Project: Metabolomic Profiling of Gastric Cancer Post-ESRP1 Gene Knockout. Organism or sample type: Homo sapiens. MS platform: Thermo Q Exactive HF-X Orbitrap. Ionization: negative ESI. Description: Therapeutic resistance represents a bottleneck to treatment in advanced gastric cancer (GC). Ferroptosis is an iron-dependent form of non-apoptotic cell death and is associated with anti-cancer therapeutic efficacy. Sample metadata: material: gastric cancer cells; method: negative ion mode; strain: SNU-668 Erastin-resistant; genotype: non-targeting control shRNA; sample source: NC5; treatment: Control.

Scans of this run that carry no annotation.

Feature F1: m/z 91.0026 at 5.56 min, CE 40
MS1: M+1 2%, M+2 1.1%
strong (>30%): 53.6485 62.3202 67.0893 74.2528 86.8581

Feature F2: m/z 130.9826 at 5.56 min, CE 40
strong (>30%): 102.9874
medium (5-30%): 113.9812

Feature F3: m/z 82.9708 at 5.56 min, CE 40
strong (>30%): 50.9469 52.0726 55.8927 63.9205 65.0548 80.0593

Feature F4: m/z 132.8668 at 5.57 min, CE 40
strong (>30%): 132.8659
medium (5-30%): 92.0244 99.9251 115.9193
weak (<5%): 80.1016 99.1037 119.0064

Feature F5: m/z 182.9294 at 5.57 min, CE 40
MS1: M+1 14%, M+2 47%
strong (>30%): 61.9873 182.9294

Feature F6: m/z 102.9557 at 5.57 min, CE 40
strong (>30%): 57.0339 92.9582

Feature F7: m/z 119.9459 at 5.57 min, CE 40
strong (>30%): 61.9873 92.9588
medium (5-30%): 76.9633
weak (<5%): 52.9354

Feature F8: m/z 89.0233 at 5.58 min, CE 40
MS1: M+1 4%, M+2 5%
strong (>30%): 89.0233
weak (<5%): 71.0131 87.0076

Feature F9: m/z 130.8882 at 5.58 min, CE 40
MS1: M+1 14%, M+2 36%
strong (>30%): 130.8882
weak (<5%): 102.9876

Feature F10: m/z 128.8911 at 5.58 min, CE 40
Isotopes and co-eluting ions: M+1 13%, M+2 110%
strong (>30%): 128.8911
weak (<5%): 52.9105 102.9879

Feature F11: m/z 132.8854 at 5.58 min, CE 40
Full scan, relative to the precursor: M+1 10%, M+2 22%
strong (>30%): 132.8855
weak (<5%): 92.0242 99.9244 115.9203

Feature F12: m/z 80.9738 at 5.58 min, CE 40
strong (>30%): 55.0023

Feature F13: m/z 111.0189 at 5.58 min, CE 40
strong (>30%): 111.0190
medium (5-30%): 80.0677

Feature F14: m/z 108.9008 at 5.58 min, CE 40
strong (>30%): 108.9008

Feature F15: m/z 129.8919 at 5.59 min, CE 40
strong (>30%): 129.8918
medium (5-30%): 86.9922 102.9876

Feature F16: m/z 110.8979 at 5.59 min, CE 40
strong (>30%): 110.9248 111.0185
medium (5-30%): 110.8979

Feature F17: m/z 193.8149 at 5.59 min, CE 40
strong (>30%): 160.8412
medium (5-30%): 61.9873 158.8457
weak (<5%): 148.9669 164.9634 165.9630 166.9612 193.8153

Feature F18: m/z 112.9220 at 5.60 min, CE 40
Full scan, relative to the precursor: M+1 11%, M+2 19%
strong (>30%): 112.9220
medium (5-30%): 50.9852 68.9950 86.9919 102.9879

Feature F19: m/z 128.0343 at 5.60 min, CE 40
strong (>30%): 127.8684 128.0344

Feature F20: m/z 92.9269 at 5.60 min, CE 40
strong (>30%): 92.9269
weak (<5%): 57.7774

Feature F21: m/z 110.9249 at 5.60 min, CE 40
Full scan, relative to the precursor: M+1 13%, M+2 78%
strong (>30%): 110.9250
medium (5-30%): 67.2164 80.1491
weak (<5%): 79.6747

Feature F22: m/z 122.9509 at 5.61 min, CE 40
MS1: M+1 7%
strong (>30%): 94.9559

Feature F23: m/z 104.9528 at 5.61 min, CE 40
strong (>30%): 92.9585
medium (5-30%): 60.9688 76.9639 77.0924

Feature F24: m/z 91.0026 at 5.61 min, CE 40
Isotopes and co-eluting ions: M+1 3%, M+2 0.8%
strong (>30%): 69.1980

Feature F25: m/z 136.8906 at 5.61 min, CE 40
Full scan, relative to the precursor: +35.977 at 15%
strong (>30%): 110.9249
medium (5-30%): 94.9300 136.8909
weak (<5%): 61.9872 96.9590 110.9507

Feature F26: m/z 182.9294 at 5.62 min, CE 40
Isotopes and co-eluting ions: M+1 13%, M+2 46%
strong (>30%): 61.9873 182.9294

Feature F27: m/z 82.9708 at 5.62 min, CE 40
strong (>30%): 58.1391 64.1956 69.2096

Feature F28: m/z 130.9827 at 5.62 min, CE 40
strong (>30%): 102.9873 115.9195

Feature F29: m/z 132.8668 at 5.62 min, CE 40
strong (>30%): 132.8658
medium (5-30%): 92.0242 99.9239

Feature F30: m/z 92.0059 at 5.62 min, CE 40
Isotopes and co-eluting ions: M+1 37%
strong (>30%): 62.9026 62.9904 71.0308 80.0661
